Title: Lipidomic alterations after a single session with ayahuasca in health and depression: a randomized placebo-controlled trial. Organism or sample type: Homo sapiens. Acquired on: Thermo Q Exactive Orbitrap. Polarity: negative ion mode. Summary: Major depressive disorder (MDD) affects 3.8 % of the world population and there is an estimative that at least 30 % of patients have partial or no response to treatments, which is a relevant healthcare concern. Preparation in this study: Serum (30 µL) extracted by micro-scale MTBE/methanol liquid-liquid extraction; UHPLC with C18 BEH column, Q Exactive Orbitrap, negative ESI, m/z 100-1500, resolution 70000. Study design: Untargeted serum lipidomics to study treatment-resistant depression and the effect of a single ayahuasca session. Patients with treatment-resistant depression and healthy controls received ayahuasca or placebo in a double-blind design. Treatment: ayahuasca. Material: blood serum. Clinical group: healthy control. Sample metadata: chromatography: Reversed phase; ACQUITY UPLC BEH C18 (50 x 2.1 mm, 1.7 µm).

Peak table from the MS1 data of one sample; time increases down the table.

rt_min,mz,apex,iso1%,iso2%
3.29,614.9838,1.5e5,-,-
3.30,267.2329,2.5e5,-,-
3.31,116.0798,7.7e4,-,-
3.33,471.8826,7.8e4,-,-
3.34,408.8696,1.9e5,-,-
3.34,330.9469,1.5e5,-,-
3.34,173.0454,8.3e4,-,-
3.34,300.0808,7.4e4,-,-
3.35,378.9847,1.4e5,-,-
3.35,434.9318,1.4e5,-,-
3.35,347.8781,1.1e5,-,-
3.35,276.9312,1.0e5,-,-
3.36,314.9803,2.0e5,-,-
3.36,353.9291,1.1e5,-,-
3.36,550.8397,9.0e4,-,-
3.36,358.9513,9.0e4,-,-
3.37,469.8852,3.2e5,-,-
3.37,547.8625,1.1e5,-,-
3.37,568.9477,1.0e5,-,-
3.37,218.0426,8.2e4,-,-
3.39,194.9556,2.4e5,-,-
3.39,538.9981,2.2e5,-,-
3.39,217.0855,1.6e5,-,-
3.39,301.0107,1.5e5,-,-
3.39,249.1495,8.0e4,-,-
3.40,203.9827,2.0e5,-,-
3.40,532.9812,1.9e5,-,-
3.40,302.9989,1.4e5,-,-
3.40,396.9818,1.3e5,-,-
3.40,194.9280,1.1e5,-,-
3.40,217.0202,1.1e5,-,-
3.40,271.1188,8.6e4,-,-
3.40,274.8795,7.7e4,-,-
3.41,218.9991,4.6e5,-,-
3.41,523.0206,9.4e4,-,-
3.41,220.0104,8.2e4,-,-
3.42,360.0165,4.3e5,-,-
3.42,217.0171,1.8e5,-,-
3.42,289.9085,1.6e5,-,-
3.42,412.8738,1.5e5,-,-
3.42,222.9764,1.1e5,-,-
3.42,159.0148,9.9e4,-,-
3.42,189.9795,8.7e4,-,-
3.42,329.1604,8.2e4,-,-
3.43,441.0176,4.0e5,-,-
3.43,216.9888,1.8e5,-,-
3.43,216.9853,1.3e5,-,-
3.43,345.0343,1.2e5,-,-
3.43,178.9782,1.0e5,-,-
3.43,425.0401,1.0e5,-,-
3.43,272.9227,8.2e4,-,-
3.43,188.0051,8.1e4,-,-
3.43,235.9208,7.9e4,-,-
3.43,518.0061,7.3e4,-,-
3.45,255.9486,4.2e5,-,-
3.45,256.9458,4.1e5,-,-
3.45,361.0112,3.0e5,-,-
3.45,476.2778,2.7e5,-,-
3.45,269.0130,1.9e5,-,-
3.45,125.9001,1.5e5,-,-
3.45,457.9981,1.3e5,-,-
3.45,171.0662,1.1e5,-,-
3.45,412.9501,9.3e4,-,-
3.45,123.0564,7.6e4,-,-
3.46,394.9812,4.3e5,34,-
3.46,318.9950,4.2e5,-,-
3.46,216.9942,3.9e5,-,-
3.46,379.0035,3.1e5,-,-
3.46,390.9137,2.2e5,-,-
3.46,216.9182,2.2e5,-,-
3.46,189.0073,1.4e5,-,-
3.46,221.9993,1.3e5,-,-
3.46,599.0065,1.1e5,-,-
3.46,271.9255,8.7e4,-,-
3.46,494.9397,8.0e4,-,-
3.46,287.0447,7.7e4,-,-
3.46,416.9740,7.4e4,-,-
3.46,229.1076,7.3e4,-,-
3.46,184.0102,7.2e4,-,-
3.47,219.9990,1.4e5,-,-
3.47,274.9622,1.1e5,-,-
3.48,203.9907,2.3e5,-,-
3.48,176.9808,2.0e5,-,-
3.48,336.9516,1.9e5,-,-
3.48,201.0152,1.6e5,-,-
3.48,224.9927,1.5e5,-,-
3.48,392.8926,1.1e5,-,-
3.48,412.9372,9.1e4,-,-
3.48,309.0319,9.0e4,-,-
3.48,468.8365,8.4e4,-,-
3.48,529.8522,7.8e4,-,-
3.48,157.0505,7.5e4,-,-
3.50,174.9923,3.4e5,-,-
3.50,400.9981,2.7e5,-,-
3.50,344.9988,2.4e5,-,-
3.50,365.0313,2.2e5,-,-
3.50,204.0263,2.1e5,-,-
3.50,201.0356,1.6e5,-,-
3.50,380.0051,1.2e5,-,-
3.50,134.8650,1.1e5,-,-
3.50,178.0954,9.5e4,-,-
3.50,178.9506,7.4e4,-,-
3.51,217.0117,4.0e5,-,-
3.51,343.0369,3.9e5,34,-
3.51,360.9766,3.8e5,-,-
3.51,314.9155,3.2e5,-,-
3.51,476.9845,2.6e5,32,30
3.51,264.9461,2.3e5,-,-
3.51,217.0889,2.1e5,-,-
3.51,517.0034,2.1e5,-,-
3.51,216.9887,1.8e5,-,-
3.51,146.9717,1.2e5,-,-
3.51,141.0614,1.2e5,-,-
3.51,543.2842,1.1e5,-,-
3.51,290.9059,1.0e5,-,-
3.51,470.8849,1.0e5,-,-
3.51,316.9125,9.6e4,-,-
3.51,318.0365,8.0e4,-,-
3.51,201.1016,7.9e4,-,-
3.51,567.2242,7.3e4,-,-
3.51,320.9922,7.3e4,-,-
3.52,336.8936,1.5e5,-,-
3.52,361.2594,1.2e5,-,-
3.52,238.9959,9.7e4,-,-
3.52,319.9962,9.3e4,-,-
3.52,442.0197,8.5e4,-,-
3.52,519.2792,7.5e4,-,-
3.53,433.9550,1.8e5,-,-
3.53,451.8750,1.4e5,-,-
3.53,206.9804,1.0e5,-,-
3.53,550.8400,7.8e4,-,-
3.54,428.9149,1.3e5,-,-
3.54,194.9816,9.4e4,-,-
3.56,382.0125,1.4e5,-,-
3.56,406.9359,9.4e4,-,-
3.57,373.8974,3.3e5,-,-
3.57,295.9202,2.4e5,-,-
3.57,279.0392,9.7e4,-,-
3.57,494.9403,8.1e4,-,-
3.57,255.1236,8.0e4,-,-
3.57,251.1483,8.0e4,-,-
3.58,366.8858,3.4e5,24,-
3.58,412.8949,1.8e5,-,-
3.58,305.2485,1.1e5,-,-
3.59,315.9158,8.2e4,-,-
3.60,157.0355,1.4e5,-,-
3.60,146.9597,1.2e5,-,-
3.60,211.9313,1.1e5,-,-
3.62,330.8925,3.0e5,-,-
3.62,229.1440,7.6e4,-,-
3.62,157.9940,7.3e4,-,-
3.63,424.8560,1.3e5,-,-
3.63,146.9717,1.3e5,-,-
3.63,414.8724,1.2e5,-,-
3.63,286.9508,7.3e4,-,-
3.64,375.1658,9.6e4,-,-
3.65,385.9703,1.7e5,-,-
3.67,268.9014,2.9e5,-,-
3.67,216.9889,1.7e5,-,-
3.67,303.1818,8.9e4,-,-
3.67,387.2026,8.5e4,-,-
3.67,319.9960,7.9e4,-,-
3.68,217.0870,1.6e5,-,-
3.68,216.9204,1.2e5,-,-
3.68,352.8568,7.4e4,-,-
3.68,175.0974,7.2e4,-,-
3.69,140.9737,8.2e4,-,-
3.69,431.8349,7.4e4,-,-
3.69,136.0165,7.3e4,-,-
3.70,256.9193,1.6e5,-,-
3.70,358.9511,8.7e4,-,-
3.70,300.0805,7.5e4,-,-
3.74,348.8754,2.6e5,-,-
3.74,490.8731,1.0e5,-,-
3.74,550.7680,7.3e4,-,-
3.75,392.9064,4.1e5,-,-
3.75,141.0113,2.6e5,-,-
3.75,330.9559,1.7e5,-,-
3.75,146.9597,1.3e5,-,-
3.75,255.1237,7.8e4,-,-
3.76,346.8785,4.7e5,-,-
3.76,543.2977,2.3e5,37,-
3.76,186.1135,8.8e4,-,-
3.76,444.2628,7.9e4,-,-
3.76,165.0193,7.3e4,-,-
3.77,236.9531,1.6e5,-,-
3.77,337.2152,9.3e4,-,-
3.77,332.8836,9.2e4,-,-
3.77,313.1651,8.1e4,-,-
3.77,274.9623,8.0e4,-,-
3.80,127.8973,7.4e4,-,-
3.80,117.0558,7.4e4,-,-
3.81,209.9341,2.5e5,-,-
3.83,146.9597,1.3e5,-,-
3.83,494.8279,9.2e4,-,-
3.85,188.8975,2.5e5,-,-
3.85,442.8664,1.9e5,31,-
3.86,157.0505,8.8e4,-,-
3.87,365.8885,1.7e5,-,-
3.87,270.8985,1.6e5,-,-
3.87,512.8384,1.0e5,-,-
3.87,429.1980,9.0e4,-,-
3.87,171.0663,7.3e4,-,-
3.88,173.1043,1.0e5,-,-
3.88,265.1478,9.2e4,-,-
3.88,393.2676,8.4e4,-,-
3.88,129.0194,7.9e4,-,-
3.88,116.0798,7.7e4,-,-
3.90,413.2219,3.1e5,30,-
3.90,217.0902,1.1e5,-,-
3.90,418.9128,7.9e4,-,-
3.91,287.9114,3.8e5,-,-
3.91,397.2443,1.0e5,-,-
3.91,149.0606,1.0e5,-,-
3.91,419.2395,9.3e4,-,-
3.91,249.1496,8.2e4,-,-
3.91,345.1552,7.7e4,-,-
3.91,396.8763,7.6e4,-,-
3.92,224.0232,9.2e4,-,-
3.93,141.0113,2.6e5,-,-
3.93,209.0043,7.5e4,-,-
3.94,216.9176,1.5e5,-,-
3.94,146.9714,1.5e5,-,-
3.94,163.0400,8.9e4,-,-
3.94,229.1078,7.8e4,-,-
3.97,334.8965,3.5e5,-,-
3.97,142.9097,9.8e4,-,-
3.97,410.1620,9.8e4,-,-
3.97,230.9345,9.7e4,-,-
3.97,491.2456,8.8e4,-,-
3.97,357.9746,8.1e4,-,-
3.98,221.0667,8.9e4,-,-
3.98,415.2332,8.1e4,-,-
3.98,187.1339,7.4e4,-,-
3.98,471.8826,7.2e4,-,-
3.99,444.8635,9.1e4,-,-
3.99,235.9207,7.3e4,-,-
4.02,257.1029,8.7e4,-,-
4.04,147.0132,8.0e4,-,-
4.05,146.9598,1.5e5,-,-
4.05,237.9504,1.1e5,-,-
4.05,257.1396,1.1e5,-,-
4.05,256.9579,8.9e4,-,-
4.05,521.2373,8.2e4,-,-
4.05,381.0328,7.3e4,-,-
4.06,217.1081,8.8e4,-,-
4.06,376.9436,8.3e4,-,-
4.06,172.9501,7.8e4,-,-
4.09,127.9965,1.1e5,-,-
4.10,140.9733,1.1e5,-,-
4.10,572.8046,9.9e4,-,-
4.12,125.9002,1.4e5,-,-
4.12,378.9850,7.7e4,-,-
4.14,142.0121,8.2e4,-,-
4.16,241.1445,8.1e4,-,-
4.17,146.9719,1.5e5,-,-
4.21,125.9001,1.3e5,-,-
4.22,217.0906,9.4e4,-,-
4.22,314.8733,8.3e4,-,-
4.22,194.9399,8.1e4,-,-
4.23,415.2338,7.4e4,-,-
4.23,222.9764,7.3e4,-,-
4.25,512.8380,9.3e4,-,-
4.25,175.0974,8.6e4,-,-
4.26,171.0663,8.8e4,-,-
4.27,231.9433,7.3e4,-,-
4.28,468.8367,7.8e4,-,-
4.29,141.0627,1.1e5,-,-
4.29,212.9284,8.7e4,-,-
4.29,286.9507,8.3e4,-,-
4.29,381.0328,8.1e4,-,-
4.29,332.8837,7.7e4,-,-
4.30,396.1460,7.7e4,-,-
4.30,345.1555,7.7e4,-,-
4.30,334.9924,7.3e4,-,-
4.34,141.0112,2.6e5,-,-
4.34,252.9787,1.9e5,-,-
4.34,136.8630,9.6e4,-,-
4.34,229.0446,8.8e4,-,-
4.35,307.9930,2.8e5,-,-
4.35,116.9286,9.4e4,-,-
4.35,389.0762,8.3e4,-,-
4.35,254.9067,7.5e4,-,-
4.35,331.1763,7.4e4,-,-
4.35,329.1605,7.4e4,-,-
4.37,328.9588,3.1e5,-,-
4.37,439.2373,2.8e5,28,-
4.37,355.0105,1.1e5,-,-
4.37,358.9512,7.6e4,-,-
4.38,452.0718,9.2e4,-,-
4.38,156.9514,8.5e4,-,-
4.38,449.2763,7.7e4,-,-
4.38,283.1916,7.3e4,-,-
4.39,380.0325,3.2e5,-,-
4.39,130.9921,1.9e5,-,-
4.39,419.2832,1.1e5,-,-
4.39,223.7983,1.0e5,-,-
4.39,423.2602,9.6e4,-,-
4.39,318.0367,9.2e4,-,-
4.39,445.2556,8.0e4,-,-
4.39,455.2138,7.4e4,-,-
4.40,278.0006,3.2e5,-,-
4.40,188.0352,1.5e5,-,-
4.40,452.2779,1.0e5,-,-
4.40,140.9862,8.9e4,-,-
4.40,614.9839,8.2e4,-,-
4.41,490.8732,8.2e4,-,-
4.43,145.0982,7.6e4,-,-
4.44,490.2498,7.6e4,-,-
4.44,428.9150,7.3e4,-,-
4.45,141.0112,2.5e5,-,-
4.46,401.2178,9.8e4,-,-
4.46,259.1187,8.0e4,-,-
4.46,253.1443,7.3e4,-,-
4.49,300.0807,9.1e4,-,-
4.49,448.8461,7.5e4,-,-
4.50,547.8627,7.5e4,-,-
4.51,140.9734,1.2e5,-,-
4.51,217.0903,9.5e4,-,-
4.51,131.0349,7.5e4,-,-
4.52,141.0628,1.0e5,-,-
4.52,410.1622,8.4e4,-,-
4.52,293.9454,7.6e4,-,-
4.52,142.0121,7.3e4,-,-
4.53,412.9501,8.4e4,-,-
4.55,216.9193,1.2e5,-,-
4.55,169.0169,8.2e4,-,-
4.56,361.0119,8.3e4,-,-
4.57,418.9127,8.3e4,-,-
4.58,216.0044,1.2e5,-,-
4.58,431.2282,8.3e4,-,-
4.58,188.9718,7.3e4,-,-
4.60,474.8535,1.3e5,-,-
4.61,176.9809,9.0e4,-,-
4.61,125.0431,8.9e4,-,-
4.61,253.1442,7.8e4,-,-
4.61,146.9195,7.7e4,-,-
4.61,171.0663,7.4e4,-,-
4.62,254.9067,7.2e4,-,-
4.64,478.2939,1.2e5,-,-
4.64,125.9001,1.1e5,-,-
4.66,146.9598,1.5e5,-,-
4.67,375.2751,2.4e5,-,-
4.67,157.0354,7.8e4,-,-
4.68,147.0132,7.5e4,-,-
4.69,141.0119,2.4e5,-,-
4.69,140.9863,9.4e4,-,-
4.69,271.2281,9.0e4,-,-
4.70,209.0043,9.2e4,-,-
4.70,189.0073,8.1e4,-,-
4.70,391.3157,7.4e4,-,-
4.70,259.1187,7.3e4,-,-
4.72,412.9503,8.1e4,-,-
4.72,345.1554,7.5e4,-,-
4.73,140.9719,1.4e5,-,-
4.74,313.2386,8.5e4,-,-
4.75,307.2641,1.6e5,-,-
4.75,153.0920,8.0e4,-,-
4.77,248.0798,1.2e5,-,-
4.77,213.1133,7.9e4,-,-
4.78,358.9514,7.6e4,-,-
4.80,146.9717,1.7e5,-,-
4.83,146.9597,1.5e5,-,-
4.84,141.0113,2.9e5,-,-
4.85,817.5789,1.2e5,-,-
4.85,331.1762,8.1e4,-,-
4.87,472.9169,8.3e4,-,-
4.89,222.9764,9.3e4,-,-
4.90,163.0400,8.7e4,-,-
4.91,626.3462,1.3e5,-,-
4.91,187.1339,8.3e4,-,-
4.91,361.1867,8.2e4,-,-
4.91,122.0328,8.2e4,-,-
4.91,146.9183,8.1e4,-,-
4.92,344.9988,1.0e5,-,-
4.92,142.9097,9.6e4,-,-
4.92,230.0280,9.5e4,-,-
4.94,483.2629,1.2e5,-,-
4.94,378.9850,1.2e5,-,-
4.94,407.2650,9.9e4,-,-
4.94,217.0904,9.0e4,-,-
4.94,139.0071,7.7e4,-,-
4.95,298.2466,7.5e4,-,-
4.95,113.0244,7.4e4,-,-
4.96,259.1551,7.9e4,-,-
4.97,146.9721,1.5e5,-,-
4.97,141.0625,1.2e5,-,-
4.97,141.0261,7.6e4,-,-
4.98,231.9433,8.4e4,-,-
4.98,478.9863,7.4e4,-,-
5.00,221.0664,7.5e4,-,-
5.01,118.0411,9.5e4,-,-
5.01,331.1764,7.4e4,-,-
5.02,257.1029,8.2e4,-,-
5.02,229.1443,7.2e4,-,-
5.03,624.2359,9.7e4,-,-
5.04,197.9630,2.2e5,-,-
5.04,190.8945,1.5e5,-,-
5.06,176.9808,8.4e4,-,-
5.07,116.0798,8.7e4,-,-
